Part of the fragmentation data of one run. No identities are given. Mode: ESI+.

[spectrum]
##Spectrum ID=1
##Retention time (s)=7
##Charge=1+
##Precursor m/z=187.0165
mz 88.022 intensity 100
mz 83.087 intensity 23
mz 161.098 intensity 18
mz 81.071 intensity 10
mz 95.087 intensity 8
mz 169.051 intensity 7
mz 154.060 intensity 7
mz 123.082 intensity 7
mz 126.064 intensity 7
mz 109.066 intensity 5
mz 99.082 intensity 5
mz 161.085 intensity 4
mz 81.887 intensity 4

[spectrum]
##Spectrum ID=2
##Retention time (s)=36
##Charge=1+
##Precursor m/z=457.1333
mz 457.130 intensity 100
mz 120.082 intensity 11
mz 166.088 intensity 10
mz 317.088 intensity 4
mz 86.098 intensity 2
mz 97.930 intensity 2

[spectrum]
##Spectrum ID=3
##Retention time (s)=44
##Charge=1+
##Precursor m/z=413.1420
mz 413.141 intensity 100
mz 251.092 intensity 16
mz 282.148 intensity 10
mz 86.098 intensity 5
mz 250.084 intensity 4
mz 246.126 intensity 4
mz 181.050 intensity 3
mz 297.097 intensity 3
mz 96.029 intensity 3
mz 185.044 intensity 3
mz 136.052 intensity 3
mz 85.029 intensity 3
mz 115.088 intensity 3
mz 239.092 intensity 3
mz 356.721 intensity 2
mz 120.055 intensity 2

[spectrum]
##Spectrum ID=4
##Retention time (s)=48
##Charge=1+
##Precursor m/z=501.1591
mz 501.158 intensity 100
mz 317.083 intensity 19
mz 137.060 intensity 16
mz 86.097 intensity 5
mz 207.065 intensity 3
mz 83.994 intensity 2
mz 309.224 intensity 2
mz 140.070 intensity 2

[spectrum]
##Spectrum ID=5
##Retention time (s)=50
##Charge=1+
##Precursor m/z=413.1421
mz 413.142 intensity 100
mz 251.089 intensity 12
mz 250.082 intensity 12
mz 181.050 intensity 4
mz 203.024 intensity 3
mz 282.148 intensity 2
mz 285.079 intensity 2
mz 86.097 intensity 2
mz 140.069 intensity 2
mz 221.035 intensity 2
mz 395.116 intensity 2
mz 148.051 intensity 2
mz 301.144 intensity 2
mz 189.054 intensity 2
mz 278.910 intensity 1

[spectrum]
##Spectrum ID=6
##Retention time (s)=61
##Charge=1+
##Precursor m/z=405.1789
mz 245.069 intensity 100
mz 217.075 intensity 52
mz 199.064 intensity 28
mz 263.080 intensity 15
mz 227.059 intensity 12
mz 246.073 intensity 11
mz 227.091 intensity 9
mz 167.070 intensity 8
mz 303.091 intensity 8
mz 235.089 intensity 7
mz 359.180 intensity 7
mz 345.168 intensity 7
mz 177.057 intensity 6
mz 341.169 intensity 6
mz 218.081 intensity 6
mz 181.052 intensity 6
mz 209.083 intensity 5
mz 86.098 intensity 5
mz 151.041 intensity 5

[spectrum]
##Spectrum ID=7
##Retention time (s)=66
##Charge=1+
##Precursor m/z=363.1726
mz 303.141 intensity 100
mz 304.144 intensity 17
mz 303.089 intensity 17
mz 151.039 intensity 8
mz 188.070 intensity 4

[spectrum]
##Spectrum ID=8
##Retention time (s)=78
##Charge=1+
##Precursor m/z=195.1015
mz 195.104 intensity 100
mz 89.060 intensity 70
mz 107.086 intensity 53
mz 149.096 intensity 50
mz 177.091 intensity 42
mz 135.080 intensity 40
mz 135.044 intensity 39
mz 151.077 intensity 38
mz 137.060 intensity 36
mz 109.065 intensity 34
mz 179.069 intensity 27
mz 131.086 intensity 25
mz 123.081 intensity 25
mz 95.050 intensity 22
mz 105.070 intensity 22
mz 99.044 intensity 21
mz 93.071 intensity 20
mz 153.091 intensity 19
mz 133.101 intensity 18
mz 107.050 intensity 17
mz 79.055 intensity 17
mz 133.086 intensity 17
mz 121.101 intensity 17
mz 125.060 intensity 17
mz 121.065 intensity 16
mz 151.039 intensity 16
mz 179.106 intensity 14
mz 95.087 intensity 14

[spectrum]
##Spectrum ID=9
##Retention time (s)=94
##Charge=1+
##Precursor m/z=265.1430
mz 175.075 intensity 100
mz 135.080 intensity 84
mz 203.106 intensity 75
mz 247.133 intensity 63
mz 161.096 intensity 61
mz 187.112 intensity 57
mz 119.086 intensity 54
mz 201.127 intensity 53
mz 175.112 intensity 52
mz 165.091 intensity 48
mz 159.117 intensity 43
mz 147.080 intensity 43
mz 121.065 intensity 43
mz 109.065 intensity 42
mz 95.050 intensity 42
mz 159.080 intensity 42
mz 105.070 intensity 41
mz 229.122 intensity 37
mz 145.101 intensity 36
mz 111.044 intensity 35
mz 217.122 intensity 33
mz 173.096 intensity 32
mz 173.132 intensity 31
mz 193.086 intensity 28
mz 131.086 intensity 28
mz 99.045 intensity 28
mz 211.112 intensity 28
mz 113.060 intensity 27

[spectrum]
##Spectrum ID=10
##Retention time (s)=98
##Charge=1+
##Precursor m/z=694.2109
mz 139.039 intensity 100
mz 283.060 intensity 30
mz 287.055 intensity 22
mz 421.091 intensity 19
mz 439.102 intensity 16
mz 301.070 intensity 16
mz 299.055 intensity 14
mz 591.150 intensity 12
mz 259.060 intensity 9
mz 140.042 intensity 8
mz 179.033 intensity 8
mz 163.039 intensity 8
mz 245.048 intensity 6
mz 271.064 intensity 6
mz 422.102 intensity 5
mz 284.068 intensity 5
mz 123.046 intensity 5
mz 440.113 intensity 5
mz 255.069 intensity 4
mz 311.059 intensity 4

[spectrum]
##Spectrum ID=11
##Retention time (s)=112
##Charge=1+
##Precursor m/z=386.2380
mz 103.041 intensity 100
mz 89.061 intensity 98
mz 133.088 intensity 91
mz 341.187 intensity 66
mz 87.046 intensity 37
mz 177.115 intensity 23
mz 386.236 intensity 18
mz 327.208 intensity 17
mz 342.185 intensity 16
mz 131.072 intensity 16
mz 147.068 intensity 13
mz 185.084 intensity 13
mz 175.099 intensity 13
mz 235.122 intensity 12
mz 207.126 intensity 11
mz 191.095 intensity 8
mz 86.098 intensity 8
mz 103.077 intensity 7
mz 163.099 intensity 6
mz 323.177 intensity 6
mz 313.186 intensity 6
mz 295.180 intensity 6
mz 239.149 intensity 6
mz 371.227 intensity 6
mz 221.139 intensity 6
mz 121.088 intensity 5
mz 117.020 intensity 5
mz 153.057 intensity 5

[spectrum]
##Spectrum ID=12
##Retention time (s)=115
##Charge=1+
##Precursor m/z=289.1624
mz 139.041 intensity 100
mz 123.046 intensity 56
mz 165.057 intensity 17
mz 147.046 intensity 17
mz 207.068 intensity 9
mz 226.147 intensity 8
mz 231.120 intensity 7
mz 156.141 intensity 7
mz 244.154 intensity 7
mz 201.115 intensity 6
mz 86.098 intensity 6
mz 242.179 intensity 5
mz 135.046 intensity 5
mz 163.039 intensity 5
mz 151.039 intensity 5
mz 109.066 intensity 4
mz 161.062 intensity 4
mz 95.051 intensity 4

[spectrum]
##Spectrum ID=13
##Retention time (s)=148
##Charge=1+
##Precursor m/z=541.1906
mz 181.049 intensity 100
mz 219.101 intensity 28
mz 182.053 intensity 11
mz 220.105 intensity 8
mz 289.106 intensity 5
mz 199.060 intensity 4

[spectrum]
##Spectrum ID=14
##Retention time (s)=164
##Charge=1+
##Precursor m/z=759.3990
mz 759.398 intensity 100
mz 701.392 intensity 19
mz 702.396 intensity 9
mz 205.085 intensity 2
mz 181.049 intensity 2
mz 703.400 intensity 1
mz 86.098 intensity 1
mz 167.072 intensity 1
mz 173.062 intensity 1
mz 89.061 intensity 1

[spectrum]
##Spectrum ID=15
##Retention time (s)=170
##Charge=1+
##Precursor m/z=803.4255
mz 803.425 intensity 100
mz 745.418 intensity 16
mz 746.419 intensity 6
mz 86.097 intensity 4
mz 81.035 intensity 2
mz 83.050 intensity 2
mz 79.055 intensity 2
mz 107.050 intensity 2
mz 89.061 intensity 2
mz 120.082 intensity 2
mz 167.072 intensity 1
mz 131.087 intensity 1
mz 181.052 intensity 1
mz 133.087 intensity 1
mz 487.283 intensity 1
mz 137.060 intensity 1
mz 97.066 intensity 1
mz 95.050 intensity 1
mz 105.071 intensity 1
mz 119.087 intensity 1
mz 87.045 intensity 1
mz 147.082 intensity 1
mz 123.082 intensity 1
mz 99.045 intensity 1

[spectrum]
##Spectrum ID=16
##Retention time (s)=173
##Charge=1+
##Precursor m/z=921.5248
mz 921.523 intensity 100
mz 89.061 intensity 1

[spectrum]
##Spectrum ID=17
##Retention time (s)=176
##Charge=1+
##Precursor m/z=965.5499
mz 965.549 intensity 100
mz 181.052 intensity 1

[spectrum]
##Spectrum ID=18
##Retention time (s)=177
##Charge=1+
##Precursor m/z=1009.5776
mz 1009.575 intensity 100

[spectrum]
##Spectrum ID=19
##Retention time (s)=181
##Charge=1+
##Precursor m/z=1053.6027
mz 1053.601 intensity 100
mz 86.098 intensity 1
mz 871.095 intensity 1
mz 136.863 intensity 1

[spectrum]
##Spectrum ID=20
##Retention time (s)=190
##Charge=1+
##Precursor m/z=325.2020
mz 99.045 intensity 100
mz 137.060 intensity 84
mz 109.065 intensity 75
mz 125.096 intensity 74
mz 123.081 intensity 72
mz 89.060 intensity 67
mz 107.086 intensity 64
mz 135.081 intensity 58
mz 95.086 intensity 58
mz 109.102 intensity 58
mz 251.161 intensity 57
mz 93.070 intensity 56
mz 95.050 intensity 56
mz 81.071 intensity 55
mz 163.075 intensity 55
mz 181.049 intensity 54
mz 325.207 intensity 53
mz 133.102 intensity 52
mz 97.065 intensity 50
mz 121.101 intensity 50
mz 137.096 intensity 49
mz 119.086 intensity 49
mz 149.096 intensity 46
mz 289.184 intensity 46
mz 111.081 intensity 43
mz 307.196 intensity 42
mz 121.065 intensity 41
mz 127.076 intensity 40

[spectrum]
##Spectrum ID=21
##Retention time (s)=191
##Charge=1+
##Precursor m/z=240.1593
mz 222.149 intensity 100
mz 154.123 intensity 68
mz 240.163 intensity 59
mz 194.157 intensity 28
mz 86.061 intensity 14
mz 223.153 intensity 14
mz 99.045 intensity 14
mz 107.086 intensity 13
mz 87.045 intensity 12
mz 95.086 intensity 12
mz 84.045 intensity 11
mz 137.096 intensity 11
mz 166.088 intensity 11
mz 95.050 intensity 10
mz 111.044 intensity 9
mz 109.102 intensity 9
mz 125.096 intensity 9
mz 205.123 intensity 9
mz 81.070 intensity 8
mz 181.052 intensity 8
mz 97.065 intensity 8
mz 93.070 intensity 8
mz 155.126 intensity 7
mz 196.133 intensity 7
mz 121.101 intensity 7
mz 123.081 intensity 7
mz 83.062 intensity 6
mz 223.135 intensity 6

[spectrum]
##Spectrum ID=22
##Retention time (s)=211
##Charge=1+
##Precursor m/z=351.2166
mz 351.214 intensity 100
mz 293.174 intensity 19
mz 99.045 intensity 19
mz 109.065 intensity 15
mz 93.070 intensity 14
mz 95.086 intensity 14
mz 165.091 intensity 13
mz 183.102 intensity 13
mz 333.212 intensity 12
mz 125.097 intensity 12
mz 123.081 intensity 12
mz 107.086 intensity 11
mz 209.117 intensity 11
mz 149.096 intensity 11
mz 81.070 intensity 10
mz 111.081 intensity 10
mz 121.102 intensity 9
mz 153.091 intensity 9
mz 135.080 intensity 9
mz 109.102 intensity 8
mz 315.196 intensity 8
mz 119.086 intensity 8
mz 167.107 intensity 8
mz 99.081 intensity 8
mz 83.050 intensity 7
mz 133.101 intensity 7
mz 97.065 intensity 7
mz 151.113 intensity 7

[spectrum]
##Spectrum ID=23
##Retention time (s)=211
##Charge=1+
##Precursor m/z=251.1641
mz 251.162 intensity 100
mz 93.070 intensity 42
mz 133.101 intensity 33
mz 135.081 intensity 31
mz 129.102 intensity 29
mz 123.081 intensity 27
mz 125.096 intensity 25
mz 107.086 intensity 25
mz 95.086 intensity 24
mz 109.101 intensity 23
mz 175.112 intensity 22
mz 233.153 intensity 22
mz 151.112 intensity 22
mz 99.044 intensity 22
mz 109.065 intensity 21
mz 81.070 intensity 20
mz 147.117 intensity 20
mz 111.081 intensity 19
mz 95.050 intensity 19
mz 105.070 intensity 18
mz 85.066 intensity 17
mz 119.086 intensity 15
mz 145.103 intensity 15
mz 137.096 intensity 14
mz 160.105 intensity 14
mz 193.122 intensity 14
mz 247.086 intensity 13
mz 121.101 intensity 13

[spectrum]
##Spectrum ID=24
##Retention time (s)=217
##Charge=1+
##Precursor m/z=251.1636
mz 251.162 intensity 100
mz 93.070 intensity 42
mz 133.101 intensity 35
mz 169.122 intensity 31
mz 151.112 intensity 26
mz 123.081 intensity 24
mz 125.096 intensity 21
mz 233.153 intensity 20
mz 85.065 intensity 20
mz 175.112 intensity 19
mz 107.086 intensity 16
mz 95.086 intensity 16
mz 105.070 intensity 15
mz 111.081 intensity 14
mz 109.065 intensity 14
mz 135.080 intensity 13
mz 81.071 intensity 12
mz 119.086 intensity 12
mz 109.102 intensity 12
mz 99.045 intensity 12
mz 147.117 intensity 11
mz 215.143 intensity 11
mz 149.098 intensity 10
mz 191.143 intensity 9
mz 145.101 intensity 9
mz 99.081 intensity 9
mz 95.051 intensity 8
mz 193.123 intensity 8

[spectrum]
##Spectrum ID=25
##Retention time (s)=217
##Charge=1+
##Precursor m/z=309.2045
mz 99.044 intensity 100
mz 309.209 intensity 81
mz 291.200 intensity 74
mz 123.081 intensity 72
mz 125.096 intensity 70
mz 107.086 intensity 67
mz 137.060 intensity 64
mz 121.102 intensity 60
mz 109.065 intensity 59
mz 109.102 intensity 57
mz 93.070 intensity 57
mz 205.122 intensity 51
mz 107.051 intensity 50
mz 163.112 intensity 50
mz 127.112 intensity 49
mz 95.086 intensity 48
mz 105.070 intensity 46
mz 81.071 intensity 46
mz 135.080 intensity 45
mz 119.086 intensity 45
mz 162.068 intensity 44
mz 209.157 intensity 43
mz 133.101 intensity 43
mz 83.050 intensity 43
mz 127.075 intensity 43
mz 99.081 intensity 42
mz 85.065 intensity 41
mz 149.096 intensity 41

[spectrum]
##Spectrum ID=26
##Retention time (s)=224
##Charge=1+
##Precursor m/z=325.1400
mz 107.049 intensity 100
mz 133.065 intensity 98
mz 177.054 intensity 69
mz 107.086 intensity 65
mz 111.044 intensity 60
mz 178.063 intensity 59
mz 95.086 intensity 58
mz 137.060 intensity 52
mz 93.070 intensity 51
mz 215.127 intensity 48
mz 153.055 intensity 44
mz 123.081 intensity 43
mz 109.065 intensity 43
mz 99.045 intensity 43
mz 81.071 intensity 42
mz 125.096 intensity 42
mz 197.117 intensity 42
mz 135.081 intensity 42
mz 191.070 intensity 41
mz 153.091 intensity 40
mz 105.070 intensity 39
mz 109.101 intensity 39
mz 289.184 intensity 39
mz 147.082 intensity 39
mz 97.065 intensity 37
mz 133.101 intensity 37
mz 83.050 intensity 36
mz 89.060 intensity 34

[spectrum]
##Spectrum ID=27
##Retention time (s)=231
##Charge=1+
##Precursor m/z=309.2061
mz 291.200 intensity 100
mz 99.045 intensity 91
mz 125.096 intensity 87
mz 107.086 intensity 85
mz 123.081 intensity 82
mz 95.086 intensity 79
mz 93.070 intensity 75
mz 151.112 intensity 74
mz 99.081 intensity 66
mz 149.096 intensity 62
mz 109.102 intensity 59
mz 273.189 intensity 58
mz 81.070 intensity 52
mz 105.070 intensity 52
mz 127.112 intensity 51
mz 121.101 intensity 50
mz 119.086 intensity 49
mz 163.112 intensity 48
mz 109.065 intensity 48
mz 275.205 intensity 48
mz 135.081 intensity 47
mz 293.215 intensity 42
mz 95.050 intensity 40
mz 85.065 intensity 40
mz 133.101 intensity 39
mz 147.117 intensity 38
mz 137.096 intensity 37
mz 155.107 intensity 36

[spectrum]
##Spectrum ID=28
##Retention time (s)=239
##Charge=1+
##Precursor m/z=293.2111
mz 99.081 intensity 100
mz 123.081 intensity 91
mz 107.086 intensity 90
mz 95.086 intensity 86
mz 81.070 intensity 80
mz 99.044 intensity 78
mz 93.070 intensity 74
mz 109.065 intensity 73
mz 133.101 intensity 66
mz 127.112 intensity 65
mz 105.070 intensity 63
mz 119.086 intensity 61
mz 121.101 intensity 60
mz 135.080 intensity 58
mz 275.205 intensity 57
mz 147.117 intensity 56
mz 109.101 intensity 55
mz 111.081 intensity 54
mz 149.096 intensity 54
mz 293.215 intensity 52
mz 151.112 intensity 49
mz 125.060 intensity 49
mz 125.096 intensity 47
mz 145.101 intensity 46
mz 159.117 intensity 46
mz 137.096 intensity 45
mz 209.117 intensity 45
mz 95.050 intensity 44

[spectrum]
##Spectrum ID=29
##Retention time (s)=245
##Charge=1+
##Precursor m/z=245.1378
mz 125.096 intensity 100
mz 189.112 intensity 86
mz 97.102 intensity 83
mz 124.087 intensity 36
mz 107.086 intensity 27
mz 83.086 intensity 26
mz 115.076 intensity 25
mz 227.131 intensity 17
mz 171.101 intensity 16
mz 81.070 intensity 14
mz 135.081 intensity 12
mz 93.070 intensity 11
mz 190.118 intensity 11
mz 79.055 intensity 10
mz 109.102 intensity 10
mz 153.091 intensity 9
mz 126.101 intensity 9
mz 97.066 intensity 8
mz 95.087 intensity 7
mz 98.106 intensity 7
mz 121.103 intensity 6
mz 143.108 intensity 6
mz 105.071 intensity 5
mz 111.082 intensity 5
mz 119.087 intensity 5
mz 95.050 intensity 5
mz 99.081 intensity 4

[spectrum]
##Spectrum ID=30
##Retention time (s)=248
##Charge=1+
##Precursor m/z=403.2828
mz 270.243 intensity 100
mz 271.246 intensity 22
mz 226.216 intensity 14
mz 270.215 intensity 5

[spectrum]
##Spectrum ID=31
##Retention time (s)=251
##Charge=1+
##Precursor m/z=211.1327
mz 149.060 intensity 100
mz 193.122 intensity 78
mz 211.136 intensity 72
mz 111.044 intensity 68
mz 81.034 intensity 57
mz 99.045 intensity 54
mz 105.034 intensity 51
mz 83.086 intensity 51
mz 93.070 intensity 45
mz 81.070 intensity 41
mz 95.050 intensity 40
mz 133.101 intensity 39
mz 153.091 intensity 38
mz 175.114 intensity 38
mz 83.050 intensity 35
mz 95.086 intensity 35
mz 107.086 intensity 34
mz 105.070 intensity 30
mz 147.117 intensity 29
mz 135.117 intensity 29
mz 119.086 intensity 27
mz 85.065 intensity 26
mz 109.065 intensity 24
mz 111.081 intensity 23
mz 109.101 intensity 22
mz 79.055 intensity 22
mz 123.080 intensity 22
mz 91.055 intensity 22

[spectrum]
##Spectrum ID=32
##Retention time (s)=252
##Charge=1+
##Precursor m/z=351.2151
mz 351.220 intensity 100
mz 95.086 intensity 33
mz 81.070 intensity 33
mz 93.070 intensity 30
mz 107.086 intensity 26
mz 109.101 intensity 25
mz 99.044 intensity 23
mz 121.101 intensity 20
mz 119.086 intensity 19
mz 105.070 intensity 18
mz 125.096 intensity 17
mz 133.101 intensity 16
mz 288.196 intensity 16
mz 85.065 intensity 16
mz 165.091 intensity 15
mz 123.081 intensity 15
mz 147.117 intensity 15
mz 135.081 intensity 15
mz 99.081 intensity 14
mz 109.065 intensity 14
mz 149.096 intensity 14
mz 79.055 intensity 14
mz 145.101 intensity 14
mz 95.050 intensity 12
mz 151.112 intensity 12
mz 83.086 intensity 12
mz 97.065 intensity 12
mz 131.086 intensity 12

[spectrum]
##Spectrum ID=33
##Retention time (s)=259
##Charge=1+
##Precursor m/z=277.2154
mz 95.086 intensity 100
mz 81.070 intensity 94
mz 91.055 intensity 76
mz 121.101 intensity 72
mz 93.070 intensity 71
mz 105.070 intensity 66
mz 107.086 intensity 66
mz 131.049 intensity 64
mz 135.117 intensity 61
mz 233.135 intensity 60
mz 109.101 intensity 58
mz 149.132 intensity 50
mz 132.057 intensity 48
mz 171.138 intensity 48
mz 119.086 intensity 46
mz 117.070 intensity 45
mz 149.023 intensity 42
mz 109.065 intensity 40
mz 133.101 intensity 40
mz 79.055 intensity 30
mz 107.049 intensity 28
mz 147.117 intensity 27
mz 177.164 intensity 27
mz 123.081 intensity 26
mz 123.117 intensity 24
mz 159.117 intensity 24
mz 145.101 intensity 22
mz 237.091 intensity 22

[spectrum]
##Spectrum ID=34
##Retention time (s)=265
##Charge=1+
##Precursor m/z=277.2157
mz 95.086 intensity 100
mz 81.070 intensity 98
mz 107.086 intensity 77
mz 93.070 intensity 73
mz 105.070 intensity 69
mz 109.101 intensity 67
mz 121.101 intensity 63
mz 135.117 intensity 59
mz 149.132 intensity 51
mz 120.081 intensity 51
mz 91.055 intensity 50
mz 133.101 intensity 46
mz 119.086 intensity 43
mz 125.096 intensity 42
mz 147.117 intensity 41
mz 233.135 intensity 40
mz 117.070 intensity 40
mz 149.023 intensity 40
mz 166.086 intensity 39
mz 109.065 intensity 35
mz 79.055 intensity 35
mz 145.101 intensity 33
mz 163.112 intensity 32
mz 161.133 intensity 32
mz 99.081 intensity 31
mz 259.205 intensity 29
mz 123.117 intensity 26
mz 173.133 intensity 24

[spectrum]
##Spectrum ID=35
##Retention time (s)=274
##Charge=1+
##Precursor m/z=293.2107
mz 275.200 intensity 100
mz 107.086 intensity 98
mz 115.039 intensity 89
mz 95.086 intensity 87
mz 151.112 intensity 81
mz 81.070 intensity 74
mz 121.101 intensity 70
mz 93.070 intensity 70
mz 95.050 intensity 70
mz 133.101 intensity 64
mz 138.055 intensity 62
mz 277.220 intensity 60
mz 125.096 intensity 59
mz 149.096 intensity 59
mz 177.164 intensity 56
mz 109.101 intensity 52
mz 147.117 intensity 52
mz 123.081 intensity 51
mz 119.086 intensity 49
mz 99.081 intensity 45
mz 105.070 intensity 44
mz 180.102 intensity 43
mz 163.112 intensity 43
mz 137.096 intensity 43
mz 177.127 intensity 41
mz 135.117 intensity 39
mz 79.055 intensity 39
mz 260.164 intensity 38

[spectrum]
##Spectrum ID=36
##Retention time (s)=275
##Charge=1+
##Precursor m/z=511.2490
mz 511.251 intensity 100
mz 89.060 intensity 6
mz 125.096 intensity 5
mz 107.086 intensity 5
mz 95.086 intensity 5
mz 399.169 intensity 4
mz 99.045 intensity 4
mz 81.071 intensity 3
mz 83.050 intensity 3
mz 85.029 intensity 3
mz 93.070 intensity 3
mz 123.081 intensity 3
mz 133.101 intensity 3
mz 87.045 intensity 3
mz 133.086 intensity 3
mz 109.065 intensity 3
mz 83.086 intensity 3
mz 149.096 intensity 3
mz 227.131 intensity 3
mz 109.102 intensity 3
mz 184.073 intensity 3
mz 121.101 intensity 2
mz 285.100 intensity 2
mz 189.043 intensity 2
mz 97.102 intensity 2
mz 135.080 intensity 2
mz 85.066 intensity 2
mz 119.086 intensity 2

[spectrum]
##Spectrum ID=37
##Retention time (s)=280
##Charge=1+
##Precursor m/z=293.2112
mz 275.200 intensity 100
mz 151.112 intensity 96
mz 95.086 intensity 89
mz 81.070 intensity 89
mz 293.215 intensity 83
mz 177.127 intensity 74
mz 107.086 intensity 74
mz 163.112 intensity 70
mz 260.201 intensity 70
mz 93.070 intensity 69
mz 133.101 intensity 64
mz 277.221 intensity 63
mz 99.081 intensity 59
mz 109.101 intensity 57
mz 121.101 intensity 57
mz 119.086 intensity 56
mz 161.096 intensity 56
mz 95.050 intensity 49
mz 137.096 intensity 49
mz 159.117 intensity 49
mz 149.096 intensity 48
mz 83.086 intensity 46
mz 125.096 intensity 43
mz 107.050 intensity 42
mz 111.081 intensity 41
mz 261.204 intensity 41
mz 147.117 intensity 40
mz 123.081 intensity 38

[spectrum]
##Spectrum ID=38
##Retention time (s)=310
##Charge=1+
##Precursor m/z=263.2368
mz 95.086 intensity 100
mz 81.070 intensity 90
mz 109.102 intensity 60
mz 245.226 intensity 58
mz 121.101 intensity 35
mz 123.117 intensity 35
mz 133.101 intensity 32
mz 107.086 intensity 31
mz 93.070 intensity 30
mz 165.091 intensity 28
mz 161.132 intensity 27
mz 119.086 intensity 24
mz 135.117 intensity 23
mz 147.117 intensity 22
mz 83.086 intensity 21
mz 79.055 intensity 17
mz 163.148 intensity 16
mz 137.134 intensity 16
mz 97.102 intensity 15
mz 105.070 intensity 15
mz 149.132 intensity 15
mz 91.055 intensity 15
mz 175.148 intensity 14
mz 97.065 intensity 14
mz 246.230 intensity 13
mz 83.050 intensity 12
mz 147.080 intensity 12
mz 165.164 intensity 11

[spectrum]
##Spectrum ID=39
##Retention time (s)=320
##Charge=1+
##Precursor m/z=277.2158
mz 235.169 intensity 100
mz 81.070 intensity 92
mz 95.086 intensity 83
mz 93.070 intensity 81
mz 107.086 intensity 64
mz 121.101 intensity 53
mz 151.112 intensity 46
mz 135.117 intensity 45
mz 109.102 intensity 45
mz 79.055 intensity 43
mz 105.070 intensity 33
mz 95.050 intensity 31
mz 133.101 intensity 30
mz 119.086 intensity 28
mz 149.023 intensity 26
mz 161.133 intensity 25
mz 91.055 intensity 25
mz 147.117 intensity 24
mz 149.132 intensity 24
mz 236.172 intensity 23
mz 123.117 intensity 23
mz 81.034 intensity 21
mz 179.143 intensity 21
mz 179.107 intensity 17
mz 83.086 intensity 17
mz 131.086 intensity 16
mz 149.096 intensity 16
mz 192.138 intensity 15

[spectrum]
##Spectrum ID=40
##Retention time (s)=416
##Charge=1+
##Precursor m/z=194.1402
mz 112.087 intensity 100
mz 136.087 intensity 88
mz 194.143 intensity 79
mz 111.092 intensity 69
mz 177.113 intensity 67
mz 110.072 intensity 57
mz 153.113 intensity 56
mz 149.082 intensity 54
mz 109.076 intensity 40
mz 97.076 intensity 34
mz 135.044 intensity 34
mz 85.076 intensity 33
mz 152.120 intensity 32
mz 98.072 intensity 32
mz 124.087 intensity 32
mz 83.061 intensity 31
mz 151.100 intensity 30
mz 123.068 intensity 29
mz 138.102 intensity 26
mz 95.061 intensity 24
mz 150.102 intensity 23
mz 108.056 intensity 22
mz 122.072 intensity 22
mz 89.061 intensity 21
mz 179.129 intensity 20
mz 150.067 intensity 20
mz 178.136 intensity 17
mz 111.081 intensity 17

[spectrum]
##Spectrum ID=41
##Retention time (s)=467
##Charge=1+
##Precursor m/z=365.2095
mz 80.948 intensity 100
mz 365.209 intensity 98
mz 90.977 intensity 71
mz 184.889 intensity 45
mz 158.964 intensity 38
mz 82.946 intensity 33
mz 142.940 intensity 19
mz 309.093 intensity 14
mz 268.067 intensity 13
mz 250.862 intensity 10
mz 298.866 intensity 6
mz 252.858 intensity 5
mz 160.970 intensity 5

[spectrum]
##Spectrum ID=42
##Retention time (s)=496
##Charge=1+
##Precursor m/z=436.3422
mz 149.023 intensity 100
mz 150.028 intensity 15
mz 167.036 intensity 12

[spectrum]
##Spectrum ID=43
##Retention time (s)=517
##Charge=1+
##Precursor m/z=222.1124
mz 200.972 intensity 100
mz 222.116 intensity 87
mz 155.975 intensity 85
mz 177.956 intensity 77
mz 119.049 intensity 36
mz 178.123 intensity 34
mz 156.983 intensity 34
mz 141.959 intensity 28
mz 113.964 intensity 27
mz 159.971 intensity 24
mz 174.996 intensity 24
mz 200.019 intensity 21
mz 163.041 intensity 21
mz 184.075 intensity 16
mz 165.056 intensity 15
mz 89.061 intensity 9
mz 137.965 intensity 9
mz 91.055 intensity 8
mz 205.124 intensity 7
mz 153.960 intensity 7
mz 159.947 intensity 7
mz 132.960 intensity 6
mz 123.082 intensity 5
mz 93.071 intensity 5
mz 135.045 intensity 5
mz 137.061 intensity 5
mz 159.118 intensity 5
mz 200.921 intensity 5

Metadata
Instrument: Q Exactive
Study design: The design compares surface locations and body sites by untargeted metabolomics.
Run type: blank
Data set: MS Human habitat Group 3
